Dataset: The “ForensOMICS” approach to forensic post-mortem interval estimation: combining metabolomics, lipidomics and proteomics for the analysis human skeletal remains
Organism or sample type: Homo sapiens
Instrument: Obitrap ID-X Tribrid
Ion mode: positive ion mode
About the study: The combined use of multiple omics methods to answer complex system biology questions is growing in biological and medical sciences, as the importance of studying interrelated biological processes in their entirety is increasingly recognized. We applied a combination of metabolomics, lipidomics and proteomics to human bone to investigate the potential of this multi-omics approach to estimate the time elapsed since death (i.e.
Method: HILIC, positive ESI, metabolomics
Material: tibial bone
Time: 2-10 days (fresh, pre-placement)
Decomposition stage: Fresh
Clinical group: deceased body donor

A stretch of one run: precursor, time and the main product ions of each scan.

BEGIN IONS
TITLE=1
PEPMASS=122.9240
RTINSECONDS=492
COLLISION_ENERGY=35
51.1184 999
52.8808 794
59.2078 789
60.8770 794
74.1866 751
76.8443 848
120.6167 696
END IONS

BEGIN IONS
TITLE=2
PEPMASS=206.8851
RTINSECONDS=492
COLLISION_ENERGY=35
53.2028 215
56.7250 253
60.1083 281
62.4168 266
85.1888 294
95.5863 233
97.5968 215
122.9239 378
127.5417 207
173.4612 999
203.9023 231
END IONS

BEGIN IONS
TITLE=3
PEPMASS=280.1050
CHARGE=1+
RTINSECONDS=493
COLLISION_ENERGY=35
66.9934 383
129.0974 334
169.1147 321
219.0562 399
220.0600 999
END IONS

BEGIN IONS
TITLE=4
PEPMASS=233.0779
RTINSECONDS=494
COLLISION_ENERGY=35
75.0200 848
132.8351 849
155.8075 999
195.8522 870
END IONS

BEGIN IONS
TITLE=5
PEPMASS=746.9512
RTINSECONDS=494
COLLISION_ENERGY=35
89.0592 410
123.0685 333
133.0853 425
136.8747 397
238.1059 501
369.2339 485
387.0172 430
441.0118 551
457.1958 482
634.7825 487
746.9464 999
END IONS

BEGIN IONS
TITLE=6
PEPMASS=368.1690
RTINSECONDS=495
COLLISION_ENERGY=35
70.0647 999
82.9257 326
199.0982 325
219.7620 373
241.9229 343
287.0032 372
319.3517 343
368.1704 563
END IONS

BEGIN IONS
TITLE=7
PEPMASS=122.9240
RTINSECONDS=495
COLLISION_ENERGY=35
73.0927 908
80.0489 999
88.0273 944
120.8453 835
END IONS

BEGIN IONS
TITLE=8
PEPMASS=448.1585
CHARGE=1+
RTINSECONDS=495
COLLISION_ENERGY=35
75.7032 174
85.3953 166
89.0556 181
104.7762 189
130.6485 164
135.6429 158
158.2500 188
173.4597 686
174.6673 197
317.7525 193
448.1587 999
END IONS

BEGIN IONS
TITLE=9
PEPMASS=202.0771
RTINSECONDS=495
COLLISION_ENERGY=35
54.4788 32
57.7988 28
60.8362 32
61.7322 36
62.5007 29
67.1970 32
88.3679 28
102.0907 32
103.4506 28
108.7032 31
126.5684 33
173.4562 118
173.4654 75
202.0767 999
END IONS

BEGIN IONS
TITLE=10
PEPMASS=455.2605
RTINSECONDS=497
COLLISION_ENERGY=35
69.0854 762
98.0594 919
99.8831 629
115.0861 893
152.0315 746
175.8357 734
212.1798 709
386.3867 767
386.8165 691
392.1932 999
END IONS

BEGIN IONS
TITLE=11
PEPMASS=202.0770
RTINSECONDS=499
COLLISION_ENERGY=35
67.0298 33
120.0554 30
144.1011 55
202.0767 999
END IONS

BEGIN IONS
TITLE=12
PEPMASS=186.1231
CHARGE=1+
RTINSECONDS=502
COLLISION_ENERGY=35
57.0695 53
70.0647 999
104.8932 37
116.9713 36
136.1345 32
141.1015 136
169.0962 37
178.7811 31
186.1223 36
END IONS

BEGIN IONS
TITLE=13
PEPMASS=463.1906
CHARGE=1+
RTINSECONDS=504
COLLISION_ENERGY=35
177.1776 14
265.1257 68
302.2263 15
361.1466 73
445.1786 23
453.9855 14
463.1899 999
END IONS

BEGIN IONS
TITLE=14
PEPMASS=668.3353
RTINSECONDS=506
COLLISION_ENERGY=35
89.0590 999
133.0852 718
183.2205 299
199.0702 747
209.7752 316
243.1439 812
251.2908 308
270.1073 922
300.1653 881
312.6829 314
369.1745 466
426.1979 658
END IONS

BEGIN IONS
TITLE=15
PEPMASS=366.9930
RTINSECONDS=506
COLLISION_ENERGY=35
66.9330 596
70.0647 999
89.9515 582
117.9868 948
130.1680 628
138.0587 523
166.8886 557
169.8238 577
203.0653 535
232.0246 685
358.3676 626
361.4143 593
END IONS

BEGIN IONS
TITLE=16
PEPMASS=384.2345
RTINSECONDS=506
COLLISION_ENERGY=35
62.0534 349
80.9276 330
94.9521 343
117.0905 831
129.1012 417
218.7443 327
220.8542 406
345.0781 354
384.2339 999
END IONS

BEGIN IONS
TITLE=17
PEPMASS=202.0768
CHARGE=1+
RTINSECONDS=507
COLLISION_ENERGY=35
58.8893 28
84.0801 33
125.0538 30
202.0767 999
END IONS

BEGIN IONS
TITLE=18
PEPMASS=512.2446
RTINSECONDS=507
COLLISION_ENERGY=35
70.0647 999
88.8603 334
89.0591 490
177.0575 288
270.1065 421
316.8962 298
325.3802 363
398.1630 379
END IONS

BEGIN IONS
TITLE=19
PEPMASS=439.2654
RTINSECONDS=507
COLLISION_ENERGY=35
70.0646 999
72.9584 302
111.8882 299
155.0810 462
169.1326 452
245.1616 390
274.1340 331
336.8452 311
412.2536 361
439.2663 819
END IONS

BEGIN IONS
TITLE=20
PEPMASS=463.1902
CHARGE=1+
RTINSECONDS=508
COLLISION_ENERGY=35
113.0878 28
179.8313 33
265.1260 62
277.1034 29
361.1471 85
418.1685 46
463.1898 999
END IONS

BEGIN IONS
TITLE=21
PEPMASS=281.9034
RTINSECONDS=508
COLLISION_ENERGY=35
67.9610 348
71.0348 333
90.9760 999
100.1327 350
153.9391 312
157.1747 388
END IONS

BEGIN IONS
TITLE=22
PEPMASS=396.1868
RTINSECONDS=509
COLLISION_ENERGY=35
70.0647 999
78.0245 303
84.8677 251
96.9316 252
292.3357 282
311.7354 292
346.1625 307
END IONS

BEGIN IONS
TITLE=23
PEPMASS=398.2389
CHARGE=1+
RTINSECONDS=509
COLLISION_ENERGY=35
70.0647 999
164.9943 330
171.0755 992
183.1483 675
203.0719 335
206.7868 356
228.1692 472
353.2172 957
END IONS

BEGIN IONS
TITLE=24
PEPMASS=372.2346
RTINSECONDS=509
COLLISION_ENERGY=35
86.0959 285
133.0850 224
143.0803 230
171.0752 661
195.8050 180
202.0780 244
313.1856 353
319.8743 239
327.1989 364
353.7090 200
372.2343 999
END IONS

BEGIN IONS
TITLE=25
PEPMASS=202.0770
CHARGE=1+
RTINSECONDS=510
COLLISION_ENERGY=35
84.0804 38
118.1485 28
184.2023 33
202.0766 999
END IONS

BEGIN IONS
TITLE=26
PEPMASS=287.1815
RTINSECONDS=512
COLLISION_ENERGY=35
67.9662 317
70.0646 439
138.8541 284
287.1816 999
END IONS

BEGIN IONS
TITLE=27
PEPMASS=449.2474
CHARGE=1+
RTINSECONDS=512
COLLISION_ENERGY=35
72.9915 115
92.9752 103
111.1173 95
278.7251 101
449.2474 999
END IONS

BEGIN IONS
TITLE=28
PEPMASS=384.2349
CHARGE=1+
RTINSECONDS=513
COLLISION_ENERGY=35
70.0648 244
98.0594 244
117.0903 230
119.0229 224
175.1316 291
298.6792 200
308.2781 200
339.9210 228
362.9717 200
384.2348 999
END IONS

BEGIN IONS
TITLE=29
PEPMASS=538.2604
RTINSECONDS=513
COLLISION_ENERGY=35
119.9975 114
224.0203 120
268.1278 243
296.1229 999
339.3594 129
340.1956 274
353.2707 133
367.1599 660
379.6783 143
424.1822 556
520.2461 141
END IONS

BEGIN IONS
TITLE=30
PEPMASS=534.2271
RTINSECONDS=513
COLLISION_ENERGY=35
79.9209 66
87.1224 70
89.0591 202
103.0380 82
123.0450 69
133.0854 85
167.1645 75
181.2316 82
245.7264 73
277.3264 73
295.8611 94
336.1646 98
437.0973 75
534.2261 999
END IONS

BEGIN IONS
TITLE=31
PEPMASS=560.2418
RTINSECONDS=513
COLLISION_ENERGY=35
164.0124 27
176.1020 27
203.0018 23
247.7867 25
268.0460 26
343.7503 23
361.1465 110
362.1781 71
385.0855 26
418.1682 97
486.9388 26
560.2411 999
END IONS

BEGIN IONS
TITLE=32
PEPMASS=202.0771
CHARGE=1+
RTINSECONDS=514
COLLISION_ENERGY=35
57.0240 32
84.0076 35
84.0802 109
86.0959 47
129.1014 100
154.8485 35
202.0768 999
END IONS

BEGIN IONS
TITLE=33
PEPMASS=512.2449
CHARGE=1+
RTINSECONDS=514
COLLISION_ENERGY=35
70.0646 999
73.0055 305
97.0348 326
106.8726 267
114.8407 260
115.0846 370
135.1189 304
187.9385 324
207.0441 289
296.1225 779
343.2383 335
376.2628 343
424.1807 657
477.3841 312
END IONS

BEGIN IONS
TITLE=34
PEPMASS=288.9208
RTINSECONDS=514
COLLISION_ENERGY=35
57.0695 999
68.9179 281
70.9813 290
71.0124 301
82.9671 276
90.9761 807
99.9235 273
142.1831 283
171.1370 764
220.9334 336
286.2193 290
END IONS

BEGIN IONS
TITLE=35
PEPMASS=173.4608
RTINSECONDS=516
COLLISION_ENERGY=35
50.5303 82
57.2156 74
64.3513 83
70.0957 74
73.7081 75
73.9884 80
92.3491 72
98.2635 79
119.3194 70
173.4608 999
END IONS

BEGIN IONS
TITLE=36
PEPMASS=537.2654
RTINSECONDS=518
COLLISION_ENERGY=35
89.0594 522
143.9117 472
165.1008 484
242.1488 799
268.9618 354
282.2774 475
296.1229 757
339.2015 999
348.4314 374
384.2585 471
409.1710 505
448.1797 367
519.2522 809
537.2689 414
END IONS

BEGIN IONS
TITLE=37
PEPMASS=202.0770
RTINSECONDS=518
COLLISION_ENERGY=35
61.0179 32
84.0804 52
129.1016 34
132.1282 29
154.1814 35
202.0769 999
END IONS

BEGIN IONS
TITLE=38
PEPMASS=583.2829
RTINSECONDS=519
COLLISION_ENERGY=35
82.0226 475
146.0751 541
201.9933 669
245.2581 528
296.1227 999
360.8816 688
367.1596 681
424.1827 987
583.2838 661
END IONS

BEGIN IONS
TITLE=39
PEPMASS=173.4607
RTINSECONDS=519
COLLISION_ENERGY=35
73.2304 573
73.6625 556
75.1983 499
81.4749 663
88.3849 508
97.1119 595
100.3872 492
111.0393 543
122.5853 503
123.7321 510
145.4146 691
161.0315 536
173.4646 999
END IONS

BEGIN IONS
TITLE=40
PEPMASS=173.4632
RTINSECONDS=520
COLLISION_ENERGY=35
54.8974 714
54.9229 777
92.9972 985
122.9432 833
129.1687 799
171.0618 999
END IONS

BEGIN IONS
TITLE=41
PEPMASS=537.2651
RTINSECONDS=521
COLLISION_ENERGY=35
89.0592 438
156.1970 383
259.1707 426
282.8926 382
329.9561 383
339.2025 999
400.3613 388
519.2548 468
END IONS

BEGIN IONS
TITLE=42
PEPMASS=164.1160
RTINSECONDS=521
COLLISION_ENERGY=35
50.9528 162
51.9324 144
60.0804 566
86.0309 155
87.0322 363
102.0908 287
105.0424 261
111.0615 177
117.9668 169
164.1164 999
END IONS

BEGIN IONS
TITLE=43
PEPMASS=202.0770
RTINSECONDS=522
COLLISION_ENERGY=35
53.0459 31
60.0255 34
97.9333 29
103.8508 35
114.0911 59
125.1592 30
202.0768 999
END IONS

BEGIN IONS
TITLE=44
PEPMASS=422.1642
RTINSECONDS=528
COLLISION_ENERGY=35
84.0113 47
149.8951 49
154.1672 41
367.0423 50
392.1522 119
404.1527 138
422.1637 999
END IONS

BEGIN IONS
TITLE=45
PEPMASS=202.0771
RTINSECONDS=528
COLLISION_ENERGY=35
66.9381 27
91.8678 27
91.9120 31
202.0767 999
END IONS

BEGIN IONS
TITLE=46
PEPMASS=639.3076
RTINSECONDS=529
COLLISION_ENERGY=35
206.8643 717
239.0242 737
246.0201 786
459.2488 746
534.8476 999
593.0532 743
617.1817 788
625.0156 744
END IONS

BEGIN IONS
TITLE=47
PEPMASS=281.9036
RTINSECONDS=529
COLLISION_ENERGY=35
65.7424 238
76.6344 225
84.0349 210
87.1602 222
90.9760 438
145.4827 239
173.4562 999
173.4659 905
200.6484 198
232.4098 254
END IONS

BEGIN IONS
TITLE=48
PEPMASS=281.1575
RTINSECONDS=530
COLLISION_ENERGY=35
74.0171 156
192.7698 166
248.9739 157
281.1573 999
END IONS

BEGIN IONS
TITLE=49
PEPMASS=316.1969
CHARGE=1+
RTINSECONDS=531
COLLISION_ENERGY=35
58.0126 288
61.9263 296
72.0803 999
126.9775 296
129.0654 312
157.0965 650
157.9810 256
163.9362 319
228.1326 386
END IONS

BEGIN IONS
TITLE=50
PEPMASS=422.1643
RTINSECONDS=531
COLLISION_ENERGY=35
80.4769 229
82.3369 242
116.4010 224
147.3327 316
147.3417 381
147.3513 489
147.3601 511
147.3690 295
147.3792 283
173.4579 531
173.4655 320
202.7003 268
265.6054 218
422.1643 999
END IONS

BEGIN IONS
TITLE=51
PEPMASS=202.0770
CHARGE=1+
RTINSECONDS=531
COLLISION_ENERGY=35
102.0908 35
136.0868 28
136.9360 35
143.9193 39
202.0768 999
END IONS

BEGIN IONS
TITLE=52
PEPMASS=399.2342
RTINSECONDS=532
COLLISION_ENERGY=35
70.0648 999
96.9392 475
129.1015 769
179.9962 413
211.8248 380
229.1540 660
321.0661 470
END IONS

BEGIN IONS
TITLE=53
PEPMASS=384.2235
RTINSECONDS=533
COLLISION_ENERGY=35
70.0647 999
86.0595 525
100.9463 316
117.0903 737
127.0860 404
143.0805 429
155.0807 307
169.1326 615
171.0758 807
261.9124 348
303.0343 319
316.9319 340
339.2027 413
384.2238 534
END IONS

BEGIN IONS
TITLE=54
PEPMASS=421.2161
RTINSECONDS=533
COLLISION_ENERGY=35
80.9474 88
102.0237 65
154.8983 69
184.2067 62
322.1468 108
393.2809 69
415.2675 76
421.2164 999
END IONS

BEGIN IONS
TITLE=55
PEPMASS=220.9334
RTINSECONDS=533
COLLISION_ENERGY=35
62.7667 255
70.1674 230
72.2560 255
75.6762 225
90.9762 630
100.3072 239
116.1709 257
173.4576 999
195.7829 228
END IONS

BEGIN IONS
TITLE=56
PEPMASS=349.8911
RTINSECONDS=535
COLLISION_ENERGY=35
89.0594 159
90.9762 999
117.8422 166
122.9197 164
126.0867 137
135.0982 154
188.8016 155
281.2629 154
END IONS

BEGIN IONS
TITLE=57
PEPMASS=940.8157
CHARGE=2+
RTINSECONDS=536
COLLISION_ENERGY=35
158.9633 214
173.4542 58
173.4636 227
226.9505 999
294.9375 67
362.9249 404
430.9120 516
498.8985 138
566.8849 134
634.8709 113
702.8589 176
770.8448 181
838.8315 148
906.8174 91
END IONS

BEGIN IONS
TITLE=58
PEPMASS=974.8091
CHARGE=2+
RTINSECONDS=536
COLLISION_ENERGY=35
158.9632 209
226.9504 999
294.9375 62
362.9249 392
430.9120 519
498.8989 216
566.8850 293
634.8718 158
702.8592 119
770.8459 62
838.8315 43
906.8162 50
974.8052 43
1042.7931 26
END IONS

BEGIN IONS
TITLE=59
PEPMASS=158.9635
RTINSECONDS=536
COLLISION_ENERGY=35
62.9814 22
90.9761 999
END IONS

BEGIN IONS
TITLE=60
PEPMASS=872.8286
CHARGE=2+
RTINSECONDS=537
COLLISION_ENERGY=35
158.9634 258
173.4594 234
226.9505 999
294.9376 52
362.9251 490
430.8806 32
430.9120 508
498.8989 162
566.8857 142
634.8718 117
702.8583 168
770.8453 153
838.8307 103
906.8181 79
END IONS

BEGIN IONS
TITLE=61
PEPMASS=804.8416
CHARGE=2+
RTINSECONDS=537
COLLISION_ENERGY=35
147.3599 33
158.9632 279
173.4611 39
226.9505 999
294.9378 70
362.9254 349
363.9295 29
430.9125 376
498.9001 148
566.8871 177
634.8747 146
702.8621 197
770.8476 117
838.8356 82
END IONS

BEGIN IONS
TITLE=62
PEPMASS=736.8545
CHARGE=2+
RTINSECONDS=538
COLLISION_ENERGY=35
147.3483 28
147.3556 36
147.3659 42
158.9631 304
173.4633 38
226.9503 999
294.9376 37
362.9250 306
430.9124 372
498.8992 135
566.8862 153
634.8734 129
702.8588 90
770.8498 65
END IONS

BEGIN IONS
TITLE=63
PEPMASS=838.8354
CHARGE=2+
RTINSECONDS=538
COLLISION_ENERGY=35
158.9632 267
226.9504 999
294.9375 59
362.9249 347
430.9120 641
498.8990 211
566.8853 189
634.8723 76
702.8596 53
770.8466 30
END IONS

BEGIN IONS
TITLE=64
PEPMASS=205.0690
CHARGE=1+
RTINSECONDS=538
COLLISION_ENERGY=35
55.5124 60
56.1339 59
92.7531 62
105.6110 68
114.5085 59
116.3169 64
126.3477 71
173.4539 209
173.4633 999
205.0686 361
END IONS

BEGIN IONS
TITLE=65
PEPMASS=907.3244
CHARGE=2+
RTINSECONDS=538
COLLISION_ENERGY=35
158.9632 294
226.9504 999
227.9537 40
294.9374 50
362.9249 432
363.9287 29
430.9121 487
431.9152 51
498.8990 241
566.8853 180
634.8723 78
702.8602 76
770.8457 58
838.8331 37
END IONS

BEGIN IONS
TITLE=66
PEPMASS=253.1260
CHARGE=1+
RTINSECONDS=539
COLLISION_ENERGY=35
87.9272 27
114.1549 29
116.9012 29
182.9197 25
187.8512 27
194.0887 36
253.1258 999
END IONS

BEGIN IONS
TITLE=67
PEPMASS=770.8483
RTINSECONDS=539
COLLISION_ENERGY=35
90.9762 249
158.9633 393
226.9505 999
294.9376 44
362.9252 461
430.9123 377
498.8989 55
566.8871 26
END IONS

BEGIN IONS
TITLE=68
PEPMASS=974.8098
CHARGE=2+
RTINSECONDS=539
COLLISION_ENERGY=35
158.9633 211
173.4561 29
226.9506 999
294.9379 76
362.9255 384
430.9127 542
498.8998 253
566.8862 339
634.8736 182
702.8611 129
770.8477 70
838.8331 43
906.8209 57
974.8099 31
END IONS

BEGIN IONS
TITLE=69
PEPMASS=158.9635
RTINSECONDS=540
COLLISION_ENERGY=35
62.9813 28
90.9761 999
END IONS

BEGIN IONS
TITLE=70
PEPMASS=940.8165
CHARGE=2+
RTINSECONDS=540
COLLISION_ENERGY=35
158.9632 258
173.4647 65
226.9505 999
294.9373 56
362.9254 406
430.9127 405
498.9001 144
566.8871 196
634.8753 97
702.8615 147
770.8497 145
838.8351 144
906.8201 77
974.8096 68
END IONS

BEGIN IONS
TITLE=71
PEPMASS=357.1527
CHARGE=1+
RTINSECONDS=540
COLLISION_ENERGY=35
70.0646 121
70.0718 90
90.9761 101
153.9362 63
185.0049 71
220.9338 108
293.1579 161
357.1523 999
END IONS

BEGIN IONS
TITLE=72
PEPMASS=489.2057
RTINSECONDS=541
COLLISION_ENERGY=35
80.9475 370
86.0351 147
90.9762 440
158.9631 193
197.9749 140
216.9216 376
226.9505 455
314.1105 159
341.7066 141
347.1314 152
375.7933 174
381.9756 145
489.2048 999
END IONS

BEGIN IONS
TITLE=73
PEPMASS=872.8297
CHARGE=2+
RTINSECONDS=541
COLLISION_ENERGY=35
158.9633 240
173.4564 113
173.4655 68
226.9505 999
294.9382 52
362.9258 399
430.9129 355
498.8999 171
566.8875 142
634.8743 143
702.8613 150
770.8488 99
838.8336 146
906.8226 86
END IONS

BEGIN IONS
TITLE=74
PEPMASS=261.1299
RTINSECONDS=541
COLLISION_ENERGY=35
127.9997 148
226.1539 154
233.2856 146
261.1298 999
END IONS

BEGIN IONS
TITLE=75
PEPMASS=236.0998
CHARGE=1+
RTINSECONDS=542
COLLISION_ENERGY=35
57.7468 200
70.9827 180
72.5542 163
98.7879 196
104.0171 178
141.6719 202
173.4520 239
173.4586 999
173.4718 203
205.1850 168
END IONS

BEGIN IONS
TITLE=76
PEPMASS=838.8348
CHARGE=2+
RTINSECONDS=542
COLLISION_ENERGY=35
158.9634 248
173.4572 52
173.4664 27
226.9506 999
294.9375 43
362.9250 354
430.9122 592
430.9454 31
498.8991 191
566.8854 196
634.8732 53
702.8553 36
END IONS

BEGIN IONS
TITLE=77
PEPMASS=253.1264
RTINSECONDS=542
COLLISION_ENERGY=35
61.9693 179
62.0093 195
98.9838 262
184.8881 467
253.1256 999
END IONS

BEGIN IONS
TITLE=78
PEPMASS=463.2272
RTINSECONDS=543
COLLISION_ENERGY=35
70.9870 58
79.0254 76
84.0191 68
89.1007 72
124.9538 67
237.9175 74
265.1259 113
282.0944 68
358.0233 63
390.1748 68
418.1694 112
463.2269 999
END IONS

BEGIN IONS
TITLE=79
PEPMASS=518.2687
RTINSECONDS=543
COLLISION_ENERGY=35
79.0078 82
110.9013 67
304.9433 70
319.1728 80
464.1428 73
494.6041 78
518.2695 999
END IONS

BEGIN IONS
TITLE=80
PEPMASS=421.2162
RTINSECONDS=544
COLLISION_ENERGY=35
75.0298 41
80.9474 151
90.9762 234
95.0425 43
117.9869 79
160.9883 50
216.9216 158
226.9507 76
232.7571 60
265.1259 56
274.2553 45
325.8734 75
421.2162 999
END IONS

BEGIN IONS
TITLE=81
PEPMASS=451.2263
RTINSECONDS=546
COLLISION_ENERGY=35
74.9833 34
99.0163 39
178.8339 35
218.9323 35
224.0119 37
288.6938 38
308.1310 55
350.1784 115
407.2003 236
451.2263 999
END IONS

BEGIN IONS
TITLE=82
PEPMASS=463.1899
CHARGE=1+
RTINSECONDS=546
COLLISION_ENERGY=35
69.9835 49
265.1269 76
319.7964 66
322.1476 55
390.1761 59
418.1682 90
463.1899 999
END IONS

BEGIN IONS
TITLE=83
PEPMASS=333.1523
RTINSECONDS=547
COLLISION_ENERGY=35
70.0647 410
70.9649 153
79.0437 156
98.9837 194
121.1566 165
169.1075 192
179.1012 156
248.0357 161
315.1412 568
316.1750 211
333.1523 999
END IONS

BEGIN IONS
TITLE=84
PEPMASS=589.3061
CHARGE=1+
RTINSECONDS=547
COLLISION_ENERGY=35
302.2269 31
341.1809 25
344.9650 26
400.7628 29
406.7055 25
444.3085 26
589.3052 999
END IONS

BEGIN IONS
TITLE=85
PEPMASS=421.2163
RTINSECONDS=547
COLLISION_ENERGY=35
88.1004 22
117.9872 37
145.8763 28
160.0336 26
193.1108 33
279.1410 35
389.7409 24
403.2070 31
421.2159 999
END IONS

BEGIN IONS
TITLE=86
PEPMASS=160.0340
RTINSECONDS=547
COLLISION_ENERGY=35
84.0438 282
101.0703 231
128.0031 108
149.0991 112
158.0331 111
160.0337 999
END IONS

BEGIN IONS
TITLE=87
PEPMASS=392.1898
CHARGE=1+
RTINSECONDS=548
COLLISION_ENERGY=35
104.9713 16
142.8309 14
149.0216 17
264.0946 21
279.1412 18
293.1205 20
332.9540 16
333.1512 33
392.1892 999
END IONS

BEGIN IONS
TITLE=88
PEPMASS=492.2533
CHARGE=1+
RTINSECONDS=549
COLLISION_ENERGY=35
79.0317 11
160.0338 32
265.1252 12
266.9370 11
279.1411 15
305.1576 15
360.3997 12
364.1949 16
376.1941 34
411.0342 15
447.2311 32
474.2424 16
474.6918 11
492.2530 999
END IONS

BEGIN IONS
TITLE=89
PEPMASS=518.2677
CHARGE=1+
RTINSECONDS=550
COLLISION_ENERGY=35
76.9474 18
135.1643 19
143.0133 21
160.0339 28
178.9479 21
225.7823 21
249.9150 20
288.9452 21
319.1721 42
419.2016 33
518.2677 999
END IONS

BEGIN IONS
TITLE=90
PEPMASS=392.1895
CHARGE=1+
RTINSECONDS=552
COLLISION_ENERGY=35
88.9881 16
123.8983 18
128.8587 19
208.9943 17
213.7534 16
222.1199 47
236.1008 17
236.9522 19
240.8564 17
279.1412 53
318.9676 18
325.7347 17
333.1515 51
392.1891 999
END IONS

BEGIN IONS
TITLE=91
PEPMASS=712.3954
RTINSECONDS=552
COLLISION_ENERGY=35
89.0597 306
133.0865 157
169.1334 251
173.9535 153
224.0623 140
385.4639 140
392.7456 149
592.5028 150
671.5049 147
712.4012 999
END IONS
